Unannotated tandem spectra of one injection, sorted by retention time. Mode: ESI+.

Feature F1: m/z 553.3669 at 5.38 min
m/z	height
137.076	8
140.991	13
169.054	13
184.998	11
187.056	10
187.984	11
188.080	10
211.136	88
237.148	15
257.156	10
263.057	8
268.158	11
283.003	14
357.197	100
358.198	35
360.184	13
406.979	8
407.285	75
408.269	25
409.295	22
449.286	10
551.391	10

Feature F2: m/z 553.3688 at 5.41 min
m/z	height
71.055	8
108.079	10
123.121	8
147.080	10
159.009	12
169.049	20
181.151	9
187.062	11
193.114	8
211.133	100
212.132	17
237.148	12
258.148	8
275.186	8
357.192	77
358.193	10
384.210	10
407.279	79
407.467	8
408.292	12
409.292	42
474.926	11

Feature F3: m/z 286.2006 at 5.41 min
m/z	height
132.048	7
133.053	6
140.991	5
146.062	13
147.068	9
158.062	9
159.073	5
162.056	6
174.067	9
174.985	5
175.067	79
176.066	20
184.085	11
186.059	100
187.067	8
188.074	26
189.087	5
200.076	21
201.077	8
202.100	5
216.109	8
284.330	58

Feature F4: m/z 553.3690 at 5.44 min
m/z	height
133.097	8
167.000	8
169.049	15
170.994	7
172.079	8
182.139	8
187.063	8
211.135	100
227.096	7
237.147	9
263.118	8
272.991	7
282.102	7
305.122	8
357.192	94
358.193	14
383.209	12
407.281	60
408.276	16
409.279	14
411.267	8
451.305	8

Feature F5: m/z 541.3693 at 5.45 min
m/z	height
169.049	59
186.057	26
191.125	18
211.127	38
225.148	84
233.081	19
241.100	20
244.178	21
260.166	27
268.133	24
284.172	23
327.118	22
356.166	17
357.187	99
358.238	17
371.201	40
372.222	18
377.269	18
381.254	22
395.279	100
395.968	18
396.282	62

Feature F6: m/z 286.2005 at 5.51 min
m/z	height
132.047	10
140.031	9
146.066	24
159.074	10
162.053	8
172.079	8
174.053	8
175.066	89
176.069	9
186.056	100
187.058	9
188.075	34
189.075	10
200.076	7
214.087	10
217.103	9
228.106	8
270.186	7
284.341	62

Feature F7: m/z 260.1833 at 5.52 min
m/z	height
120.050	35
146.061	39
147.069	33
161.049	41
171.119	33
172.079	27
175.071	100
176.071	59
177.073	28
186.057	30
188.080	24
189.078	56
199.058	38
200.102	27
214.127	52
258.171	26

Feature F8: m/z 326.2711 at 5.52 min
m/z	height
148.025	47
159.074	73
161.016	32
161.081	36
167.082	33
168.089	36
172.082	53
184.084	100
185.085	98
186.094	66
190.034	42
191.046	21
198.088	47
203.098	26
209.092	29
228.154	23
241.120	29
245.115	24
324.230	27

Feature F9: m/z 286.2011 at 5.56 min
m/z	height
132.047	10
142.068	14
146.061	16
147.072	23
159.065	12
174.063	10
175.066	100
176.070	10
184.080	11
186.060	66
187.069	18
188.075	23
189.078	22
198.097	13
199.094	12
200.112	14
214.127	11
244.164	10
270.176	10
273.212	12
284.205	10
284.338	63

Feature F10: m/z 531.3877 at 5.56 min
m/z	height
81.073	19
83.089	9
85.034	9
95.090	42
97.067	8
107.089	8
111.122	16
135.120	41
137.134	50
138.140	14
152.148	5
153.132	100
154.131	5
161.137	61
162.138	6
163.148	19
171.141	62
179.147	63
181.161	30
199.171	13
255.177	5
531.384	15

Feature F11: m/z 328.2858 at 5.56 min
m/z	height
97.089	12
98.982	20
159.070	67
166.070	13
168.086	11
172.081	27
184.073	44
185.089	49
192.043	11
198.106	12
199.094	11
203.062	13
208.052	15
211.069	18
221.104	13
227.089	18
228.106	11
245.110	12
258.179	12
272.128	11
273.128	12
326.250	100

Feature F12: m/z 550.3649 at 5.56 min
m/z	height
81.072	30
95.089	10
129.056	15
136.129	17
155.142	13
171.132	14
179.152	11
181.168	11
187.054	13
205.093	14
211.131	27
213.139	10
227.125	10
239.095	13
239.164	17
253.117	10
254.058	11
285.151	10
357.194	89
407.279	100
417.188	11
465.252	11

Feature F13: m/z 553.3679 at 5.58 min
m/z	height
139.150	8
154.136	8
211.133	100
212.108	7
237.150	18
263.129	7
272.191	7
287.189	9
294.188	8
337.108	8
352.088	8
357.191	89
357.443	13
358.194	13
359.180	9
384.196	12
385.223	39
407.281	54
408.287	8
409.295	73
411.207	9
424.209	12

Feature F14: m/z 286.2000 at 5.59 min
m/z	height
146.061	29
147.069	12
152.124	11
154.064	13
157.094	11
160.080	16
172.079	9
173.085	8
175.066	99
176.100	12
186.058	100
187.067	28
188.076	28
189.078	21
196.083	10
201.069	10
202.085	13
212.071	10
214.099	15
240.141	12
283.131	11
284.335	84

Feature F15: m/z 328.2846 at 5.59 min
m/z	height
69.076	5
159.070	9
167.082	4
172.092	7
175.069	4
178.033	4
180.946	4
184.085	15
185.085	5
186.088	8
186.222	5
201.005	5
217.113	6
220.082	6
223.109	4
246.735	5
273.139	5
280.136	4
325.058	5
326.253	100

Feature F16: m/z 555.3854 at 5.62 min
m/z	height
129.054	6
169.051	7
198.093	6
203.026	5
211.139	45
221.151	7
237.148	12
239.170	20
329.139	5
351.120	5
357.189	45
358.196	20
359.216	5
383.205	8
385.225	16
409.296	100
410.298	18
411.215	8
412.162	5
423.198	8
450.318	5
553.331	11

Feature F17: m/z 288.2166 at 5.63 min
m/z	height
116.074	10
144.050	11
146.063	20
146.131	10
147.071	30
148.079	9
159.069	15
160.072	10
174.079	10
175.066	45
176.080	15
186.058	100
188.074	25
189.082	15
198.115	7
200.070	10
201.087	15
203.058	9
205.065	8
256.165	7
266.157	8
286.187	53

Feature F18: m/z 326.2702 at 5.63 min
m/z	height
71.055	19
115.012	21
120.050	16
126.067	18
130.063	23
146.031	19
148.017	19
156.081	19
159.071	67
168.082	52
172.072	44
173.084	18
175.086	17
184.082	100
185.088	69
186.097	24
190.037	45
198.093	43
203.062	17
227.097	21
243.163	18
263.108	21

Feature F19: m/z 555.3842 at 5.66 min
m/z	height
169.060	7
187.064	5
211.137	49
212.133	9
239.164	28
240.164	5
245.096	4
311.278	5
313.106	5
327.156	5
357.192	100
358.201	20
385.222	17
409.294	89
410.291	16
411.207	5
411.309	7
412.190	5
425.220	5
438.226	4
474.162	4
539.421	4

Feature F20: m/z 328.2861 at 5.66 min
m/z	height
120.029	8
132.047	6
159.073	100
160.072	12
171.069	7
172.081	48
173.084	9
184.089	17
186.088	6
198.088	8
203.030	5
217.071	7
255.126	8
256.137	15
256.267	9
258.077	9
261.148	6
274.151	7
286.757	8
291.144	6
326.243	35
326.397	8

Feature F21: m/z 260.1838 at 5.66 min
m/z	height
147.070	18
162.062	15
172.088	12
175.065	100
186.083	20
188.073	78
202.082	39
258.152	16

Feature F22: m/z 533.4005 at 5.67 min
m/z	height
81.070	5
83.090	9
95.086	5
97.069	12
101.060	4
111.119	7
115.115	4
135.124	27
136.129	5
137.135	4
139.143	4
153.131	100
154.129	14
161.130	4
163.152	67
171.139	23
181.163	99
182.170	4
199.175	48
200.176	13
325.840	6
410.987	5

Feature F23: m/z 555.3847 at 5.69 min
m/z	height
159.089	4
169.049	3
179.141	5
187.058	6
202.019	4
211.132	47
212.133	5
239.168	14
240.163	6
268.168	4
313.091	4
327.118	4
344.203	4
357.192	71
358.187	13
380.285	4
385.221	27
409.295	100
410.302	9
435.256	3
465.248	5
529.313	4

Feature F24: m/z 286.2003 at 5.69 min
m/z	height
143.065	11
146.064	22
147.074	41
148.071	12
156.854	7
158.070	11
175.067	100
186.057	47
187.059	16
188.077	34
198.097	10
200.073	7
201.078	21
202.092	12
215.098	10
230.123	9
284.340	30

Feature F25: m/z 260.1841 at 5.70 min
m/z	height
146.064	22
147.069	39
158.062	25
159.081	19
165.111	24
168.172	22
175.066	100
176.081	27
186.057	13
186.867	21
188.067	20
258.149	17

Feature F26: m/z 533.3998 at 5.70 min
m/z	height
85.034	4
93.074	9
95.087	9
97.068	5
107.088	7
111.059	4
115.071	4
121.101	9
125.102	3
126.102	5
127.042	4
135.118	31
153.130	84
157.158	6
163.151	68
171.143	29
173.152	4
181.162	100
182.172	5
199.173	25
200.181	7
385.173	4

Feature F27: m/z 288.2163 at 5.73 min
m/z	height
119.067	8
144.081	5
146.055	6
147.073	22
148.071	8
154.073	7
158.062	7
162.054	7
172.080	5
175.068	100
176.094	6
177.855	6
186.061	22
187.063	5
188.070	14
198.102	8
200.081	12
202.082	5
226.118	7
230.114	5
286.182	49
286.283	5

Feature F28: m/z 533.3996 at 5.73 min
m/z	height
83.088	4
97.064	8
97.105	4
98.071	6
99.090	6
101.060	6
107.091	4
111.085	8
121.111	6
135.122	12
136.124	9
139.116	7
143.111	5
153.131	60
154.137	5
163.151	32
164.154	7
171.140	17
172.145	11
181.162	100
182.163	8
199.173	29

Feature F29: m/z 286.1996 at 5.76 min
m/z	height
119.081	9
120.050	11
128.050	8
146.062	22
147.072	9
156.081	14
159.076	31
168.081	9
170.095	8
172.079	10
174.058	25
175.066	100
177.082	9
186.059	64
188.073	38
200.076	39
202.082	8
203.098	18
205.011	9
214.096	11
258.159	8
284.330	12

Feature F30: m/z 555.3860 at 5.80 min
m/z	height
95.089	3
159.073	4
169.051	13
187.064	11
193.122	4
203.025	5
211.041	4
211.133	39
212.140	6
239.165	22
272.222	4
282.198	3
287.124	4
297.235	4
308.159	4
357.194	75
358.191	15
385.224	18
387.239	3
409.293	100
410.299	21
411.323	5

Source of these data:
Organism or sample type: Pseudomonas aeruginosa
Acquired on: microTOF LC
Study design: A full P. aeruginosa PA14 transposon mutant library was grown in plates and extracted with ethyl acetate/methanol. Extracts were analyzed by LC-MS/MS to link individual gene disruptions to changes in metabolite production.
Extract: ethyl acetate/methanol
Genotype: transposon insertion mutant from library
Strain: PA14
Title: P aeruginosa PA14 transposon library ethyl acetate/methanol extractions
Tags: proteomics
